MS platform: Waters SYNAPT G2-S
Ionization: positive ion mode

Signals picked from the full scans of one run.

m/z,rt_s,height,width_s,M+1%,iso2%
750.5174,860,2.2e2,36,-,-
240.9650,864,1.2e3,61,-,-
721.4928,864,4.9e2,33,-,-
198.9178,864,4.2e2,165,-,-
343.0143,864,3.9e2,80,-,-
225.1462,864,2.9e2,40,-,-
399.3569,864,2.6e2,49,-,-
343.2949,868,7.7e2,250,-,-
154.9827,868,7.5e2,48,-,-
216.9287,868,6.9e2,174,-,-
193.1319,868,5.6e2,56,-,-
192.1379,868,4.3e2,60,-,-
229.1557,872,7.9e2,48,-,-
219.0502,872,7.2e2,80,-,-
174.9721,872,4.9e2,76,-,-
117.1026,872,3.8e2,20,-,-
269.2635,872,3.6e2,28,-,-
221.0818,872,3.5e2,32,-,-
418.0369,872,2.5e2,16,-,-
166.1076,877,1.5e3,275,-,-
404.1742,877,8.2e2,25,-,-
238.1798,877,4.4e2,169,-,-
178.1437,877,3.5e2,65,-,-
409.0603,877,2.9e2,88,-,-
104.0717,877,2.8e2,36,-,-
158.9590,880,6.8e2,136,-,-
296.2965,880,4.9e2,40,-,-
171.0524,880,4.7e2,20,-,-
520.3319,880,4.0e2,80,-,-
187.1092,880,3.7e2,28,-,-
228.1707,885,4.2e2,36,-,-
332.9516,885,3.6e2,40,-,-
148.0965,885,3.1e2,93,-,-
328.2081,885,3.0e2,36,-,-
169.0979,885,2.9e2,43,-,-
199.9724,885,2.5e2,60,-,-
155.9782,888,1.1e3,221,-,-
157.9617,888,9.8e2,48,-,-
265.0012,888,8.8e2,174,-,-
223.0453,888,5.9e2,141,-,-
229.1523,888,4.5e2,28,-,-
375.9997,888,4.0e2,56,-,-
351.0917,888,3.9e2,28,-,-
103.0756,888,3.9e2,93,-,-
224.1660,888,3.8e2,36,-,-
122.0813,888,3.7e2,48,-,-
415.2538,888,3.3e2,40,-,-
191.0183,888,3.0e2,28,-,-
299.0200,892,7.9e2,166,-,-
340.1956,892,3.7e2,56,-,-
164.1053,892,3.6e2,33,-,-
701.4025,892,3.3e2,32,-,-
383.0606,896,1.4e3,133,-,-
184.0736,896,1.3e3,28,-,-
418.0449,896,5.8e2,40,-,-
371.3262,896,5.6e2,33,-,-
334.3394,896,5.2e2,53,-,-
181.9984,896,5.1e2,149,-,-
249.1954,896,4.0e2,113,-,-
258.9165,896,3.1e2,80,-,-
212.2011,896,2.9e2,32,-,-
173.9887,900,1.1e3,185,-,-
228.0899,900,1.0e3,120,-,-
546.2732,900,4.0e2,32,-,-
403.0697,900,3.9e2,56,-,-
308.1912,900,3.9e2,41,-,-
239.1486,900,3.8e2,69,-,-
187.1265,900,3.3e2,203,-,-
265.0735,900,3.1e2,43,-,-
152.0719,900,2.5e2,35,-,-
833.7083,900,2.5e2,28,-,-
296.2940,905,5.5e2,357,-,-
280.1910,905,5.3e2,156,-,-
325.2108,905,4.6e2,230,-,-
200.1273,905,4.4e2,60,-,-
400.0362,905,3.9e2,108,-,-
354.2823,905,3.6e2,33,-,-
199.1307,905,3.5e2,37,-,-
479.0476,905,3.4e2,121,-,-
452.9755,905,3.3e2,28,-,-
273.1669,905,3.2e2,53,-,-
130.0865,905,2.9e2,36,-,-
331.2088,905,2.1e2,36,-,-
143.0137,908,1.1e3,133,-,-
241.2358,908,5.2e2,57,-,-
195.1218,908,4.9e2,65,-,-
212.2391,908,4.4e2,32,-,-
384.0635,908,3.5e2,61,-,-
103.9560,913,1.2e3,226,-,-
227.1828,913,1.1e3,93,-,-
309.2166,913,6.0e2,41,-,-
111.0921,913,4.8e2,40,-,-
360.0227,913,4.2e2,17,-,-
153.0917,913,3.9e2,32,-,-
252.1709,916,8.2e2,37,-,-
316.9783,916,7.2e2,133,-,-
283.1746,916,7.1e2,32,-,-
402.0709,916,6.9e2,109,-,-
294.2031,916,6.9e2,20,-,-
181.1339,916,3.4e2,28,-,-
267.9999,920,7.1e2,57,-,-
751.2387,920,4.9e2,28,-,-
237.0777,920,4.8e2,32,-,-
265.0322,920,4.2e2,33,-,-
196.1323,920,4.1e2,24,-,-
254.1394,920,3.1e2,37,-,-
194.8864,925,1.1e3,65,-,-
239.1459,925,4.1e2,25,-,-
168.0483,925,3.8e2,28,-,-
175.1332,925,3.7e2,57,-,-
242.2840,925,3.4e2,24,-,-
154.1219,925,3.0e2,37,-,-
286.3096,925,2.7e2,48,-,-
418.0345,928,9.3e2,44,-,-
286.9887,928,6.0e2,134,-,-
786.6013,928,4.8e2,37,-,-
307.2006,928,4.8e2,32,-,-
750.5151,928,4.6e2,45,-,-
445.2666,928,4.1e2,37,-,-
191.0548,928,4.0e2,48,-,-
157.0431,928,3.9e2,145,-,-
209.1996,928,2.6e2,28,-,-
344.9913,933,8.2e2,109,-,-
413.2650,933,7.8e2,85,-,-
105.9542,933,7.8e2,181,-,-
761.5982,933,7.8e2,50,-,-
813.6282,933,7.4e2,65,75,-
799.2534,933,7.3e2,45,-,-
237.1600,933,6.6e2,122,-,-
252.1951,933,5.1e2,53,-,-
149.0450,933,4.5e2,40,-,-
222.0848,933,4.1e2,28,-,-
196.8835,933,3.8e2,32,-,-
146.9807,933,3.5e2,60,-,-
839.2386,933,3.0e2,40,-,-
192.8881,937,1.3e3,73,-,-
792.7050,937,1.2e3,20,-,-
801.6371,937,1.2e3,33,66,-
787.6173,937,1.2e3,20,67,-
813.6404,937,1.1e3,20,43,-
489.0546,937,1.0e3,40,-,-
839.6451,937,8.3e2,57,-,-
504.1086,937,6.6e2,32,-,-
125.1085,937,5.0e2,25,-,-
811.6756,937,5.0e2,20,-,-
797.6579,937,4.2e2,17,-,-
840.6642,937,3.9e2,25,-,-
827.6489,941,1.3e3,33,75,-
780.7006,941,1.2e3,40,70,-
775.6132,941,8.7e2,25,59,-
833.7325,941,7.8e2,41,-,-
799.6773,941,7.8e2,28,-,-
754.6874,941,7.5e2,25,75,-
766.6870,941,6.7e2,28,-,-
235.9122,941,5.1e2,82,-,-
475.0036,941,5.1e2,57,-,-
760.5760,941,2.9e2,53,-,-
806.7174,945,1.4e3,24,77,-
818.6775,945,1.2e3,44,-,-
827.7162,945,8.6e2,33,-,-
788.6764,945,7.7e2,25,-,-
252.9394,945,7.1e2,60,-,-
832.7300,945,7.1e2,24,-,-
358.0664,945,7.1e2,92,-,-
818.7183,945,6.2e2,37,-,-
354.2852,945,6.2e2,98,-,-
325.9867,945,6.0e2,40,-,-
801.6756,945,5.7e2,15,-,-
233.9138,945,5.3e2,72,-,-
813.6833,945,5.3e2,24,-,-
238.1807,945,4.3e2,50,-,-
225.0071,945,3.5e2,20,-,-
402.9811,945,3.3e2,48,-,-
445.0795,945,3.2e2,40,-,-
209.0114,948,1.4e3,130,-,-
813.6967,948,1.0e3,24,50,-
783.7139,948,9.6e2,20,79,-
838.7560,948,9.3e2,20,-,-
825.6931,948,8.5e2,20,53,-
601.5191,948,6.7e2,48,-,-
373.0631,948,5.9e2,40,-,-
223.0270,948,5.8e2,105,-,-
309.1862,948,5.1e2,37,-,-
563.4998,948,4.6e2,28,-,-
122.9807,948,4.4e2,69,-,-
839.6968,948,4.1e2,25,-,-
521.4532,948,3.5e2,33,-,-
324.9862,953,1.6e3,82,-,-
801.6901,953,1.5e3,20,55,-
832.6750,953,1.4e3,28,70,-
577.5180,953,1.3e3,32,51,-
815.7048,953,1.2e3,32,79,-
267.9965,953,9.8e2,40,-,-
549.4836,953,9.3e2,28,-,-
209.9148,953,9.0e2,60,-,-
828.7063,953,7.3e2,25,-,-
250.9413,953,6.7e2,69,-,-
535.4682,953,4.3e2,25,-,-
209.0297,953,4.1e2,37,-,-
797.7299,957,1.5e3,24,45,-
829.7184,957,1.4e3,28,54,-
343.0152,957,1.3e3,97,-,-
400.9832,957,1.2e3,117,-,-
789.6227,957,1.2e3,21,-,-
523.4685,957,1.0e3,28,-,-
537.4851,957,9.9e2,32,-,-
841.7246,957,9.5e2,25,-,-
120.9826,957,9.3e2,57,-,-
211.9128,957,8.9e2,70,-,-
603.5301,957,7.4e2,25,-,-
269.9778,957,5.8e2,93,-,-
842.7142,957,5.2e2,52,-,-
111.0919,957,4.2e2,28,-,-
192.9801,961,4.8e2,90,-,-
802.6838,961,4.8e2,37,-,-
745.6394,961,4.4e2,28,-,-
844.7344,961,4.3e2,35,-,-
540.4434,961,2.9e2,33,-,-
838.7963,965,9.0e2,37,-,-
605.5446,965,7.8e2,20,-,-
237.0792,965,7.7e2,186,-,-
565.5178,965,7.4e2,32,-,-
282.9937,965,6.2e2,150,-,-
575.4997,965,5.6e2,60,-,-
236.1645,965,5.4e2,158,-,-
841.7083,965,5.2e2,33,-,-
222.0850,965,5.0e2,134,-,-
579.5295,965,4.7e2,45,-,-
603.5392,965,4.4e2,37,-,-
441.2969,965,4.2e2,80,-,-
118.0657,965,3.5e2,20,-,-
371.0996,970,8.8e2,127,-,-
345.9897,970,5.3e2,94,-,-
759.6553,970,3.9e2,35,-,-
299.0237,970,3.2e2,24,-,-
669.6207,970,3.1e2,53,-,-
137.0963,970,2.9e2,28,-,-
522.5946,973,1.1e3,77,-,-
291.9937,973,8.7e2,182,-,-
208.0338,973,7.7e2,53,-,-
210.9908,973,5.9e2,80,-,-
270.9762,973,4.2e2,40,-,-
504.1053,977,8.3e2,187,-,-
431.0851,977,7.8e2,110,-,-
191.0010,977,6.1e2,82,-,-
326.3763,977,5.6e2,78,-,-
264.1942,977,3.4e2,28,-,-
206.1175,982,1.2e3,214,-,-
223.0631,982,7.4e2,175,-,-
416.9780,982,5.2e2,24,-,-
359.0068,982,4.8e2,32,-,-
262.1804,982,3.4e2,49,-,-
210.1569,985,8.2e2,210,-,-
577.1246,985,7.4e2,252,-,-
668.6158,985,6.5e2,77,-,-
768.6962,985,6.3e2,32,-,-
290.0143,985,6.2e2,167,-,-
308.0250,985,5.8e2,114,-,-
445.0819,985,5.3e2,40,-,-
162.0917,985,4.2e2,28,-,-
351.0994,985,3.7e2,40,-,-
158.1898,985,3.2e2,37,-,-
764.2210,990,8.4e2,40,-,-
429.2392,990,8.2e2,340,-,-
328.2089,990,6.6e2,105,-,-
768.7047,990,6.1e2,73,-,-
808.7240,990,6.0e2,20,-,-
373.0609,990,5.6e2,122,-,-
170.1319,990,5.4e2,37,-,-
301.0044,990,5.3e2,65,-,-
109.1013,990,5.3e2,24,-,-
283.0303,990,4.2e2,60,-,-
179.0349,990,3.9e2,53,-,-
313.2730,990,3.9e2,37,-,-
828.6475,990,3.8e2,17,-,-
519.1378,993,8.6e2,85,-,-
430.0921,993,8.0e2,45,-,-
380.2943,993,5.5e2,255,-,-
696.6440,993,4.9e2,130,-,-
227.2004,993,4.1e2,49,-,-
415.2545,993,4.1e2,37,-,-
261.1313,993,3.4e2,28,-,-
149.0958,993,3.1e2,57,-,-
181.1340,998,6.5e2,57,-,-
252.1963,998,5.5e2,37,-,-
445.1171,998,4.6e2,70,-,-
401.9850,998,4.6e2,101,-,-
164.1070,998,4.6e2,139,-,-
628.4958,998,4.4e2,44,-,-
238.1773,998,4.1e2,32,-,-
776.2301,998,3.9e2,69,-,-
253.1903,998,3.7e2,49,-,-
326.1935,998,3.7e2,20,-,-
523.5972,998,3.7e2,49,-,-
355.2197,998,3.7e2,25,-,-
281.0132,998,3.6e2,25,-,-
189.1128,998,3.4e2,65,-,-
124.1124,998,2.8e2,33,-,-
371.1017,1002,9.8e2,134,-,-
372.0648,1002,8.3e2,175,-,-
358.0124,1002,7.2e2,134,-,-
280.0964,1002,5.5e2,52,-,-
149.0450,1002,4.8e2,264,-,-
311.2019,1002,4.2e2,62,-,-
343.2969,1002,4.1e2,69,-,-
135.0804,1002,4.1e2,20,-,-
601.5174,1002,3.8e2,35,-,-
829.6518,1002,3.8e2,49,-,-
837.7626,1005,7.8e2,191,-,-
170.1175,1005,5.5e2,150,-,-
254.1383,1005,4.7e2,40,-,-
608.3874,1005,4.6e2,53,-,-
816.6447,1005,3.9e2,25,-,-
847.7434,1005,3.9e2,52,-,-
783.7265,1005,3.3e2,37,-,-
786.6100,1005,3.2e2,37,-,-
299.1609,1005,3.1e2,49,-,-
539.1619,1010,9.0e2,139,-,-
195.1130,1010,6.9e2,119,-,-
173.0792,1010,5.9e2,207,-,-
391.3398,1010,5.7e2,37,-,-
299.0427,1010,4.7e2,94,-,-
578.1244,1010,3.6e2,65,-,-
783.6472,1010,3.1e2,28,-,-
165.1383,1010,3.1e2,37,-,-
149.0598,1013,8.5e2,117,-,-
280.1904,1013,6.4e2,65,-,-
265.0193,1013,6.3e2,155,-,-
253.1434,1013,4.3e2,142,-,-
788.6132,1013,3.8e2,49,-,-
153.1039,1013,3.2e2,33,-,-
759.5617,1013,3.0e2,62,-,-
810.7408,1018,9.0e2,28,-,-
822.7600,1018,6.6e2,32,-,-
103.0757,1018,6.1e2,171,-,-
298.0457,1018,5.9e2,102,-,-
250.1891,1018,5.0e2,37,-,-
413.2644,1018,5.0e2,32,-,-
359.0105,1018,4.5e2,28,-,-
254.9742,1018,2.8e2,40,-,-
224.0609,1022,6.5e2,97,-,-
268.9949,1022,5.9e2,114,-,-
751.5232,1022,5.8e2,146,-,-
238.1808,1022,5.3e2,157,-,-
235.1806,1022,4.9e2,105,-,-
652.4077,1022,4.4e2,25,-,-
374.3399,1022,3.7e2,60,-,-
347.3145,1022,3.5e2,28,-,-
546.3975,1022,3.4e2,42,-,-
814.6325,1022,3.2e2,69,-,-
696.4319,1022,2.8e2,32,-,-
194.1177,1022,2.7e2,37,-,-
133.1014,1022,2.3e2,28,-,-
503.1054,1027,1.5e3,231,-,-
195.1569,1027,1.2e3,186,-,-
152.1073,1027,9.2e2,150,-,-
290.1748,1027,7.0e2,97,-,-
307.2014,1027,6.7e2,114,-,-
220.1689,1027,6.2e2,137,-,-
179.1181,1027,4.9e2,155,-,-
490.0544,1027,4.7e2,49,-,-
312.3604,1027,4.1e2,42,-,-
163.0983,1027,3.9e2,20,-,-
198.9904,1027,3.4e2,45,-,-
121.1017,1027,3.4e2,40,-,-
839.2328,1027,2.9e2,20,-,-
177.1122,1030,1.1e3,146,-,-
848.7611,1030,9.1e2,52,-,-
239.1488,1030,8.1e2,202,-,-
807.7161,1030,7.2e2,44,-,-
750.5114,1030,7.1e2,57,-,-
823.7591,1030,6.4e2,82,-,-
845.6967,1030,6.4e2,20,75,-
153.1391,1030,6.2e2,37,-,-
228.1015,1030,4.4e2,105,-,-
241.2345,1030,4.4e2,110,-,-
780.7046,1030,4.3e2,35,-,-
207.1207,1030,4.3e2,37,-,-
371.2259,1034,9.2e2,242,-,-
723.5063,1034,6.6e2,42,-,-
520.3319,1034,5.7e2,137,-,-
600.4680,1034,5.6e2,139,-,-
520.1368,1034,5.2e2,182,-,-
644.4926,1034,5.1e2,199,-,-
248.0587,1034,4.9e2,127,-,-
327.0770,1038,1.3e3,117,-,-
764.2104,1038,1.1e3,142,76,-
505.1035,1038,7.3e2,194,-,-
824.7746,1038,6.8e2,69,-,-
358.0691,1038,5.8e2,37,-,-
815.6446,1038,4.9e2,70,-,-
430.3878,1038,3.8e2,69,-,-
658.5082,1038,2.7e2,40,-,-
214.2528,1042,1.4e3,259,-,-
710.2023,1042,1.1e3,69,65,-
750.5207,1042,1.1e3,102,-,-
309.2167,1042,1.1e3,162,-,-
430.0881,1042,1.0e3,174,-,-
294.2059,1042,9.0e2,149,-,-
817.6592,1042,7.1e2,28,-,-
